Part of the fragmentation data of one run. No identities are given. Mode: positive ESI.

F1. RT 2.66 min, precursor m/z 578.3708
m/z: 578.378 533.316 531.314 133.088 530.304 468.911 144.090 195.122 145.093 177.098 265.169 395.197 311.116 170.084 177.123 321.226 541.301 295.953 424.243 125.028 209.117 510.276 521.246 260.852 502.326 205.115 419.949 576.316 151.094 425.292 145.992 532.211 563.309 530.390 317.178 483.483
Abund: 1.000 0.230 0.220 0.216 0.201 0.123 0.118 0.114 0.108 0.106 0.106 0.106 0.097 0.095 0.095 0.095 0.095 0.090 0.090 0.089 0.089 0.083 0.081 0.079 0.074 0.073 0.073 0.073 0.071 0.067 0.063 0.061 0.060 0.058 0.056 0.056

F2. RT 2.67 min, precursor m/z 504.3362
m/z: 504.338 459.283 133.087 460.281 486.295 177.111 221.136 461.285 88.082 489.297 175.090 415.253 436.002 188.091 371.223 502.308 87.044 372.225 139.083 388.218 235.104 306.203 275.159 319.054 319.134 203.793 423.157 309.203 354.217 283.175 364.023 219.119 292.174 485.153 490.282 336.209
Abund: 1.000 0.200 0.128 0.057 0.056 0.050 0.025 0.021 0.018 0.018 0.017 0.017 0.015 0.014 0.014 0.014 0.013 0.013 0.013 0.013 0.012 0.012 0.011 0.011 0.011 0.011 0.011 0.011 0.010 0.010 0.010 0.010 0.010 0.010 0.009 0.009

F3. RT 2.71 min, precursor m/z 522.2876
m/z: 522.282 519.322 520.315 217.103 103.036 479.070 283.062 133.080 177.099 453.935 337.899 343.078 339.079 396.716 465.969 482.879 486.098 502.282 477.875
Abund: 1.000 0.368 0.281 0.197 0.155 0.152 0.148 0.124 0.112 0.107 0.086 0.083 0.078 0.077 0.077 0.063 0.063 0.061 0.024

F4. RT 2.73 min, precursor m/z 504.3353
m/z: 504.338 486.293 459.285 458.289 476.146 177.126 185.110 233.147 262.159 487.222 389.215 334.181 423.142 455.242 447.158 196.070 97.066 133.079 207.118 418.709 266.173 309.180 329.140 484.269 275.152 191.001 488.225 342.170 430.267 261.122 487.303 353.210 189.216 309.828 327.199 394.256
Abund: 1.000 0.440 0.279 0.101 0.094 0.088 0.087 0.086 0.085 0.081 0.078 0.076 0.076 0.069 0.068 0.066 0.065 0.064 0.064 0.063 0.061 0.060 0.060 0.051 0.047 0.046 0.046 0.045 0.041 0.040 0.039 0.038 0.037 0.035 0.030 0.027

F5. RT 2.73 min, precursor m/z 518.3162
m/z: 518.318 473.263 516.314 177.112 475.951 362.078 394.078 501.279 461.448 500.302 133.085 243.118 347.177 351.170 394.256 475.282 497.223 501.312 223.145 295.151 266.941 262.155 293.042 429.366 505.483 218.141 277.186 383.220 448.189 341.171 499.290 449.229 348.019 429.880 480.835 480.188
Abund: 1.000 0.179 0.052 0.048 0.046 0.044 0.043 0.043 0.041 0.041 0.036 0.036 0.034 0.034 0.033 0.033 0.033 0.032 0.030 0.030 0.028 0.027 0.027 0.027 0.027 0.026 0.026 0.026 0.025 0.024 0.023 0.022 0.021 0.020 0.020 0.019

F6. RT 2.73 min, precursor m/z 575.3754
m/z: 530.317 560.337 336.201 531.329 366.215 248.145 278.160 532.320 322.183 533.312 512.310 561.333 410.235 308.204 216.120 143.088 427.252 189.107 476.841 520.940 334.195 327.043 572.224 178.113 572.839 366.301 119.084 133.080 264.181 470.288 131.070 250.161 260.062 391.129 432.012 221.153
Abund: 1.000 0.354 0.215 0.183 0.175 0.170 0.159 0.137 0.130 0.130 0.122 0.110 0.103 0.101 0.085 0.084 0.081 0.075 0.073 0.073 0.070 0.068 0.068 0.065 0.065 0.065 0.061 0.061 0.061 0.060 0.060 0.060 0.059 0.059 0.059 0.058

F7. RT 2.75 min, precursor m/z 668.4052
m/z: 622.027 651.375 668.406 133.085 652.379 311.949 623.029 134.085 264.178 665.742 270.149 145.085 177.111 539.997 201.109 481.001 219.124 254.165 445.295 648.042 119.070 299.005 370.921 145.108 164.918 239.151 483.060 579.325 308.204 599.328 191.139 569.316 423.992 361.184 401.238 450.972
Abund: 1.000 0.625 0.613 0.407 0.286 0.189 0.183 0.170 0.155 0.137 0.129 0.125 0.120 0.115 0.110 0.107 0.100 0.099 0.099 0.094 0.091 0.091 0.091 0.090 0.090 0.090 0.088 0.086 0.084 0.083 0.082 0.082 0.080 0.079 0.078 0.075

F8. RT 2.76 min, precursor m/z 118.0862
m/z: 118.087 118.122 118.285
Abund: 1.000 0.106 0.033

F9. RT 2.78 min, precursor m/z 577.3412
m/z: 574.347 575.342 577.337 380.229 292.174 336.203 248.150 424.253 468.272 533.333 204.122 485.720 543.308 547.359 264.185 531.317 249.153 322.135 558.396 490.953 278.153 574.437 183.147 496.091 530.317 558.276 395.970 556.319 177.109 307.211 338.209 317.222 131.070 307.185 134.088 337.226
Abund: 1.000 0.423 0.388 0.377 0.355 0.295 0.294 0.149 0.123 0.122 0.110 0.103 0.103 0.103 0.102 0.096 0.096 0.096 0.092 0.089 0.088 0.087 0.085 0.084 0.084 0.083 0.082 0.082 0.081 0.081 0.080 0.078 0.077 0.077 0.076 0.075

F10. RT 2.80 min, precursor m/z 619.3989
m/z: 574.344 336.200 248.150 575.344 292.173 380.228 540.015 424.245 547.347 604.356 546.352 337.218 455.987 204.124 349.954 468.279 576.343 292.921 248.981 160.120 127.002 204.922 227.924 532.021 150.099 276.937 425.260 179.096 264.184 498.299 295.124 274.927 290.926 414.954 349.255 476.002
Abund: 1.000 0.616 0.444 0.436 0.411 0.361 0.198 0.172 0.166 0.163 0.158 0.156 0.152 0.149 0.136 0.125 0.121 0.115 0.112 0.111 0.110 0.105 0.104 0.099 0.098 0.096 0.096 0.095 0.094 0.091 0.088 0.086 0.086 0.085 0.084 0.084

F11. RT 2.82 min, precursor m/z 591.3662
m/z: 574.344 292.174 380.224 248.149 336.198 204.119 575.357 546.363 408.142 588.339 589.336 547.369 337.211 203.106 353.230 287.198 468.284 563.945 392.167 577.342 159.117 512.320 578.292 335.131 525.284 588.304 167.993 160.098 573.299 233.136 306.185 234.122 571.244 238.993 512.272 262.160
Abund: 1.000 0.600 0.383 0.287 0.248 0.208 0.189 0.177 0.148 0.139 0.137 0.133 0.122 0.117 0.115 0.111 0.108 0.106 0.103 0.103 0.096 0.095 0.092 0.091 0.089 0.088 0.085 0.082 0.082 0.080 0.080 0.078 0.078 0.077 0.077 0.075

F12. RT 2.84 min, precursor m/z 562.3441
m/z: 547.333 133.086 177.111 89.059 562.346 548.330 175.097 178.119 544.317 265.156 305.151 397.232 163.099 282.079 251.055 332.979 221.136 518.369 175.009 234.008 547.217 527.257 397.155 117.089 503.317 560.276 516.851 301.111 131.066 353.213 502.282 545.341 232.151 309.200 529.341 180.079
Abund: 1.000 0.404 0.355 0.177 0.155 0.155 0.140 0.067 0.067 0.060 0.060 0.058 0.057 0.056 0.056 0.056 0.054 0.053 0.052 0.050 0.050 0.049 0.049 0.047 0.047 0.047 0.045 0.043 0.042 0.041 0.041 0.038 0.036 0.036 0.036 0.035

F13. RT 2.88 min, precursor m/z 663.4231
m/z: 618.369 380.228 292.172 619.367 336.203 424.250 622.032 468.279 204.119 620.370 648.377 425.254 650.380 381.228 338.209 455.979 649.382 255.108 369.262 293.190 368.157 378.956 291.176 462.023 204.090 646.457 228.117 292.257 275.131 228.157 402.942 646.323 663.424 387.218 591.388 206.122
Abund: 1.000 0.321 0.299 0.285 0.210 0.196 0.185 0.178 0.104 0.101 0.091 0.067 0.060 0.058 0.056 0.056 0.056 0.054 0.052 0.050 0.050 0.050 0.049 0.048 0.046 0.045 0.045 0.045 0.044 0.043 0.043 0.042 0.041 0.041 0.040 0.039

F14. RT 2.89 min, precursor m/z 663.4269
m/z: 622.028 618.361 424.258 177.109 336.202 380.238 264.181 254.139 240.985 250.154 503.929 648.422 621.374 653.617 241.122 387.012 619.370 556.414 661.335 483.300 417.008 353.211 349.962 361.145 661.385 590.382 185.099 621.248 278.161 306.097 334.772 377.133 410.235 540.004 568.196 247.123
Abund: 1.000 0.380 0.226 0.192 0.185 0.173 0.161 0.136 0.120 0.114 0.112 0.106 0.102 0.102 0.095 0.090 0.090 0.085 0.085 0.082 0.081 0.078 0.075 0.074 0.074 0.073 0.069 0.069 0.067 0.067 0.067 0.067 0.066 0.066 0.061 0.056

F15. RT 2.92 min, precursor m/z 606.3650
m/z: 606.369 561.307 133.085 591.358 179.109 417.049 366.225 103.040 165.090 287.152 341.249 525.112 164.929 173.071 183.100 331.369 349.201 448.032 143.045 562.313 570.164 221.139 223.148 206.134 178.110 368.151 403.874 545.140 373.220 604.373 469.179 323.985 475.080 401.052
Abund: 1.000 0.141 0.129 0.095 0.092 0.091 0.086 0.084 0.084 0.072 0.070 0.062 0.061 0.060 0.056 0.052 0.051 0.051 0.049 0.049 0.044 0.042 0.042 0.041 0.039 0.037 0.032 0.027 0.024 0.024 0.024 0.018 0.018 0.017

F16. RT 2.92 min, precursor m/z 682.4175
m/z: 682.414 662.398 663.394 248.156 292.183 665.381 512.321 468.277 380.247 426.248 336.200 380.219 669.272 228.120 475.119 557.335 664.385 634.386 337.208 97.064 89.064 313.086 338.206 585.296 513.320 264.159 629.144 667.396 528.327 129.103 429.250 157.064 207.072 337.237 262.158 292.150
Abund: 1.000 0.953 0.799 0.491 0.404 0.402 0.346 0.344 0.304 0.259 0.250 0.241 0.238 0.229 0.227 0.217 0.217 0.215 0.213 0.201 0.194 0.187 0.185 0.185 0.182 0.180 0.180 0.180 0.178 0.175 0.171 0.164 0.161 0.161 0.159 0.154

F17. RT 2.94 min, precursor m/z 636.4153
m/z: 636.418 133.084 591.359 177.109 592.367 89.062 633.389 619.359 265.155 134.089 175.102 248.147 549.271 480.153 89.019 306.195 544.008 621.260 618.348 178.110 308.175 490.134 351.215 277.148 459.898 619.894 630.428 131.068 167.108 334.148 593.399 509.918 279.170 332.977 502.949 135.099
Abund: 1.000 0.116 0.110 0.069 0.035 0.031 0.027 0.023 0.023 0.022 0.022 0.021 0.020 0.020 0.019 0.018 0.018 0.018 0.018 0.018 0.017 0.017 0.017 0.016 0.016 0.016 0.015 0.015 0.015 0.015 0.015 0.015 0.014 0.014 0.014 0.013

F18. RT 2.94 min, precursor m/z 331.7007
m/z: 248.151 133.087 331.702 204.123 292.168 330.187 172.032 93.071 264.187 308.209 186.111 271.260 321.087 248.033 212.938 275.105 274.966 294.196
Abund: 1.000 0.987 0.962 0.943 0.698 0.654 0.503 0.484 0.478 0.465 0.447 0.428 0.390 0.371 0.365 0.340 0.264 0.189

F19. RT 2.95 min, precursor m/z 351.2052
m/z: 342.695 246.144 349.187 133.087 343.184 248.151 203.119 171.118 215.097 289.184 233.067 160.103 306.046 204.129 274.158 89.058 261.130 306.088 292.157 303.109 321.114 193.920 207.135 336.216 190.042 268.150 332.193
Abund: 1.000 0.500 0.466 0.463 0.418 0.415 0.381 0.367 0.367 0.347 0.289 0.238 0.238 0.228 0.224 0.218 0.190 0.190 0.187 0.156 0.156 0.143 0.133 0.116 0.102 0.078 0.051

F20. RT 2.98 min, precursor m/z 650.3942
m/z: 650.393 632.391 641.324 396.961 133.086 352.141 535.246 165.110 605.343 502.240 89.063 648.378 306.183 630.336 303.111 482.288 221.140 606.337 442.176 103.038 294.100 622.027 245.149 393.226 295.186 647.304 547.092 640.069 486.776 624.919 560.823 349.995 585.106 527.609 375.067 646.131
Abund: 1.000 0.116 0.101 0.070 0.069 0.066 0.059 0.057 0.052 0.051 0.047 0.047 0.046 0.045 0.044 0.042 0.042 0.042 0.041 0.039 0.038 0.038 0.037 0.037 0.032 0.032 0.031 0.031 0.030 0.029 0.028 0.028 0.027 0.017 0.014 0.014

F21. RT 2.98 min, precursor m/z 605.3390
m/z: 103.040 177.110 207.115 323.180 265.193 341.171 452.791 328.206 293.676 221.133 396.977 228.116 304.258 340.101 367.200 477.954 320.208 279.135 503.295 287.014 295.182 217.032 223.142 147.064 133.086 175.097 309.162 561.293 562.291 350.149 353.205 517.298 559.751 439.247 591.364 528.337
Abund: 1.000 0.883 0.751 0.629 0.568 0.536 0.493 0.465 0.451 0.446 0.432 0.427 0.413 0.413 0.409 0.404 0.376 0.333 0.333 0.324 0.319 0.315 0.315 0.305 0.300 0.300 0.300 0.291 0.277 0.272 0.272 0.263 0.235 0.230 0.225 0.202

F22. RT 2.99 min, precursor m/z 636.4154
m/z: 636.418 103.039 222.131 423.256 147.065 337.214 276.164 372.975 173.094 456.945 619.156 314.203 234.093 556.769 362.175 430.150 334.915 551.311 617.230 273.080 427.164 288.140 560.701 634.276 592.265 592.347 319.104 419.249 319.322 469.824
Abund: 1.000 0.254 0.251 0.234 0.225 0.225 0.211 0.211 0.197 0.197 0.197 0.182 0.168 0.162 0.157 0.140 0.137 0.134 0.134 0.122 0.114 0.111 0.103 0.100 0.085 0.085 0.080 0.071 0.060 0.040

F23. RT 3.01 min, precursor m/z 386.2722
m/z: 369.249 133.085 292.169 370.247 380.235 386.274 191.129 189.111 271.090 205.143 248.162 278.157 160.097 338.755 353.714 158.090 161.113 336.200 347.217 248.140 210.150 209.136 368.276 353.021 369.179 257.005 338.115 352.233 267.176 330.161 384.171 369.841 351.238 311.207 365.690 364.706
Abund: 1.000 0.307 0.205 0.187 0.175 0.163 0.150 0.123 0.121 0.117 0.117 0.113 0.107 0.104 0.098 0.086 0.081 0.078 0.074 0.071 0.070 0.068 0.068 0.066 0.065 0.063 0.055 0.052 0.048 0.048 0.047 0.045 0.044 0.043 0.043 0.040

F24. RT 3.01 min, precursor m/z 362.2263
m/z: 336.198 353.711 292.175 89.060 337.169 360.708 217.114 133.083 310.182 337.201 117.096 176.129 146.098 149.088 186.105 249.152 311.672 325.154 351.234 191.104 281.154 107.929 221.152 204.125 360.231 345.156 218.133 300.230 360.182 338.843 323.184
Abund: 1.000 0.964 0.783 0.533 0.370 0.365 0.346 0.298 0.280 0.271 0.265 0.265 0.262 0.250 0.247 0.244 0.244 0.229 0.229 0.223 0.217 0.205 0.202 0.199 0.199 0.184 0.175 0.172 0.151 0.145 0.142

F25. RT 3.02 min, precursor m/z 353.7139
m/z: 336.210 204.122 336.244 337.203 142.084 248.152 249.133 317.133 114.053 309.163 317.073 160.090 177.117 124.039 241.138 299.150 335.218 317.167 261.036 329.282 308.197 294.173
Abund: 1.000 0.896 0.850 0.510 0.444 0.444 0.376 0.360 0.356 0.343 0.322 0.314 0.297 0.276 0.239 0.234 0.213 0.159 0.151 0.142 0.088 0.063

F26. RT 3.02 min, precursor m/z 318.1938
m/z: 89.060 133.084 177.115 134.092 155.101 195.121 265.160 131.071 221.146 193.058 194.051 168.111 87.070 178.114 188.128 318.198 203.120 198.124 124.081 243.166 146.091 183.104 91.065 234.056 239.151 247.198 90.065 105.055 175.102 195.029 175.122 299.264 257.112 299.057 283.183 107.070
Abund: 1.000 0.754 0.643 0.284 0.278 0.245 0.198 0.195 0.192 0.168 0.150 0.134 0.130 0.127 0.126 0.121 0.109 0.108 0.105 0.105 0.102 0.088 0.079 0.079 0.078 0.076 0.075 0.074 0.068 0.066 0.065 0.063 0.061 0.061 0.043 0.033

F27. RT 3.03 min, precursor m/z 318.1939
m/z: 89.059 155.100 133.087 198.145 194.049 299.103 152.049 136.093 243.010 261.037 282.148 310.188 177.108 259.124 195.125 221.136 313.668
Abund: 1.000 0.716 0.408 0.190 0.168 0.164 0.159 0.151 0.146 0.125 0.125 0.124 0.120 0.114 0.098 0.092 0.059

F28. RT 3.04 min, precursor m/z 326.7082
m/z: 177.112 89.062 283.175 133.082 188.094 200.076 285.280 183.075 285.297 88.045 103.039 296.197 286.287 325.173 309.194 197.076 325.098 307.202 282.019 318.194 261.110 310.133 290.071 309.091 221.136 147.114 248.789 318.693 267.258 253.830 254.250 285.884
Abund: 1.000 0.712 0.664 0.642 0.642 0.447 0.438 0.416 0.416 0.403 0.385 0.381 0.367 0.350 0.332 0.319 0.314 0.310 0.301 0.270 0.261 0.261 0.257 0.257 0.190 0.186 0.186 0.111 0.106 0.080 0.049 0.049

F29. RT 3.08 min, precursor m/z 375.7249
m/z: 89.058 373.700 336.199 292.175 109.031 360.718 195.124 283.188 239.157 328.199 156.103 229.139 314.942 326.039 275.078 225.019 187.055 306.186 293.175 233.073 330.220 285.094 337.188 358.138 282.072 364.298
Abund: 1.000 0.829 0.771 0.651 0.543 0.514 0.463 0.428 0.417 0.400 0.389 0.383 0.377 0.371 0.314 0.292 0.263 0.251 0.234 0.206 0.206 0.189 0.183 0.160 0.120 0.074

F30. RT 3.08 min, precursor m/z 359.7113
m/z: 133.086 351.193 89.060 177.114 351.696 210.114 350.221 337.671 254.136 340.198 144.076 277.093 329.678 221.136 341.072 337.163 199.127 259.079 349.217 341.207 214.092 306.184 320.020 239.148 243.151 352.214 166.092 332.180 227.171 156.101
Abund: 1.000 0.869 0.864 0.505 0.401 0.391 0.298 0.284 0.263 0.257 0.234 0.188 0.181 0.173 0.170 0.168 0.165 0.164 0.159 0.154 0.147 0.146 0.144 0.131 0.128 0.127 0.123 0.122 0.114 0.107

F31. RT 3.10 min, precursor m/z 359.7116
m/z: 351.198 351.702 341.204 89.061 218.102 144.076 221.136 191.090 350.217 134.091 265.173 103.039 177.110 347.090 133.084 254.144 166.087 261.140 222.141 250.933 217.181 357.283 90.061 248.144 277.141 155.001 309.188 262.942
Abund: 1.000 0.945 0.743 0.697 0.665 0.528 0.437 0.410 0.381 0.352 0.345 0.316 0.313 0.313 0.296 0.293 0.287 0.280 0.274 0.274 0.257 0.254 0.234 0.231 0.212 0.208 0.186 0.179

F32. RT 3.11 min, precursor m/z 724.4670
m/z: 724.469 89.059 177.109 134.090 117.098 552.906 278.108 123.084 374.222 206.079 567.520 440.186 637.257 228.115 211.148 443.263 353.970 290.128 508.089 221.135 415.154 532.175 679.436 524.988 133.078 342.090 495.228 656.947 452.811 688.235 137.953 710.063 687.064 580.001 432.679 616.735
Abund: 1.000 0.184 0.178 0.166 0.139 0.122 0.118 0.112 0.109 0.106 0.102 0.100 0.089 0.085 0.083 0.083 0.082 0.077 0.073 0.072 0.072 0.072 0.072 0.070 0.066 0.063 0.059 0.057 0.056 0.050 0.049 0.049 0.040 0.037 0.036 0.036

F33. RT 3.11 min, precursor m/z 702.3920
m/z: 702.395 290.139 577.879 699.451 326.059 429.854 568.304 350.917 443.160 569.440 642.959 237.108 693.241 622.143 699.395 531.303 413.259 517.100 272.162 375.068 588.288 640.175 700.093 284.142 593.804 420.053 700.314
Abund: 1.000 0.228 0.218 0.196 0.174 0.172 0.169 0.164 0.164 0.159 0.147 0.142 0.142 0.137 0.132 0.127 0.118 0.115 0.108 0.105 0.105 0.091 0.074 0.071 0.044 0.042 0.042

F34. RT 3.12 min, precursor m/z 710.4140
m/z: 710.415 693.381 147.062 133.085 103.040 694.389 177.112 191.093 685.536 134.090 626.162 131.070 355.691 633.850 382.230 433.172 132.062 293.184 516.303 648.375 417.152 543.578 558.357 708.282 127.074 241.151 463.239 254.179 123.078 581.021 175.093 552.131 142.939 219.113 570.992 221.145
Abund: 1.000 0.120 0.059 0.049 0.043 0.042 0.034 0.034 0.030 0.026 0.025 0.022 0.021 0.021 0.020 0.018 0.018 0.017 0.017 0.017 0.017 0.017 0.017 0.017 0.017 0.017 0.017 0.016 0.016 0.016 0.015 0.015 0.015 0.015 0.015 0.015

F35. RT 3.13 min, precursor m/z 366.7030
m/z: 365.121 358.192 347.181 349.165 232.126 104.045 241.101 147.063 214.059 227.107 103.077 103.040 242.143 335.188 347.697 321.168 296.810 89.059 272.903 333.699 99.077 255.173 195.117 131.084 229.990 221.134 131.069 178.090 159.110 254.145 329.224 322.167 177.090
Abund: 1.000 0.113 0.101 0.089 0.088 0.081 0.068 0.066 0.062 0.062 0.060 0.058 0.058 0.058 0.058 0.057 0.056 0.055 0.055 0.051 0.050 0.050 0.047 0.047 0.045 0.041 0.040 0.040 0.039 0.039 0.036 0.033 0.031

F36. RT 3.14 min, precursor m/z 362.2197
m/z: 133.087 89.059 177.112 193.049 221.140 362.219 155.101 168.103 266.164 130.084 237.071 80.056 265.165 347.313 243.147 305.131 343.132 103.039 111.075 103.072 175.098 263.156 345.143 107.067 175.066 311.137 95.047 89.115 134.091 178.119 147.103 273.110 306.081 194.058 200.076 218.138
Abund: 1.000 0.783 0.636 0.567 0.242 0.185 0.157 0.121 0.120 0.115 0.104 0.091 0.091 0.089 0.081 0.074 0.070 0.068 0.067 0.066 0.066 0.066 0.066 0.063 0.062 0.059 0.058 0.056 0.056 0.056 0.054 0.053 0.053 0.051 0.051 0.051

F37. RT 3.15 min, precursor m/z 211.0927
m/z: 176.098 105.038 168.113
Abund: 1.000 0.810 0.381

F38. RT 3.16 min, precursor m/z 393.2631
m/z: 133.087 211.093 131.067 265.170 260.125 267.050 164.926 353.095 347.163 372.231 353.225 375.223 307.154 317.023 82.942 305.131 314.309
Abund: 1.000 0.603 0.562 0.428 0.406 0.335 0.322 0.317 0.312 0.312 0.277 0.277 0.254 0.134 0.107 0.098 0.080

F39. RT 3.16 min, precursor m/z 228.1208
m/z: 228.117 186.966 209.150 169.022 143.958 187.929
Abund: 1.000 0.183 0.160 0.142 0.140 0.045

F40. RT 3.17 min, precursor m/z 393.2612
m/z: 391.192 89.059 177.113 391.688 325.175 228.121 375.172 266.168 175.103 181.047 140.065 329.141 221.140 363.177 308.677 362.242 173.081 376.326 293.172 357.021 346.984 303.166 391.236 192.772 378.323
Abund: 1.000 0.907 0.321 0.308 0.304 0.276 0.260 0.250 0.221 0.221 0.215 0.212 0.205 0.202 0.179 0.154 0.151 0.151 0.131 0.128 0.125 0.087 0.074 0.067 0.064

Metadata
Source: Homo sapiens
Mass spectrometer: maXis
Study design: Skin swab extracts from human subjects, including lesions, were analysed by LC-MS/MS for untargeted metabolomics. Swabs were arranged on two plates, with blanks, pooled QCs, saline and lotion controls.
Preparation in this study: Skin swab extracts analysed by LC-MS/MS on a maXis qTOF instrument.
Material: skin swab extract
Project: skin swabs
